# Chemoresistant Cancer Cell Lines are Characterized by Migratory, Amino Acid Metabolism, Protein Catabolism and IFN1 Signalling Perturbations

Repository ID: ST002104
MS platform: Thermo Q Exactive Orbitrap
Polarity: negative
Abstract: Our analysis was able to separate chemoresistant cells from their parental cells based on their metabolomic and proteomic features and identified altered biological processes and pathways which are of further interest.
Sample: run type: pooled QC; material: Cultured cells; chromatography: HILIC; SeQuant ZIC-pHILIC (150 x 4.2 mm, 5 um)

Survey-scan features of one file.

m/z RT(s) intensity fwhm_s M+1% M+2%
205.812 456 3.8e5 20 - -
246.007 456 3.8e5 15 - -
191.082 458 7.2e5 14 - -
248.023 460 5.1e5 14 - -
89.024 462 1.8e6 18 - -
144.030 462 1.2e6 19 - -
371.218 462 5.1e5 52 - -
176.056 463 8.4e5 20 - -
345.126 463 5.9e5 10 - -
741.496 463 4.1e5 65 - -
265.965 464 1.5e6 16 - -
249.996 464 5.6e5 17 - -
313.733 464 3.7e5 8 - -
337.140 464 3.7e5 10 - -
150.056 465 1.9e6 10 - -
247.999 465 1.3e6 14 - -
267.962 465 1.2e6 15 - -
281.087 465 4.5e5 12 - -
177.022 467 2.3e6 15 8 6
515.327 467 1.6e6 67 - -
387.176 467 1.2e6 13 20 -
399.061 467 5.7e5 10 - -
675.388 468 1.4e6 23 34 -
204.033 468 8.7e5 13 - -
613.388 470 2.6e6 24 36 -
208.028 470 9.0e5 15 - -
96.935 471 2.3e6 15 - -
293.143 471 6.2e5 15 - -
230.139 472 2.5e6 15 17 -
186.150 472 1.7e6 15 - -
255.088 472 1.2e6 21 - -
204.087 472 8.1e5 15 - -
248.150 472 4.3e5 14 - -
160.098 473 1.1e6 15 - -
479.196 475 1.7e6 19 31 9
301.794 475 3.7e5 73 - -
133.991 476 1.3e6 14 - -
389.691 477 1.4e6 131 - -
586.327 477 6.3e5 13 44 -
203.002 478 1.2e6 15 - -
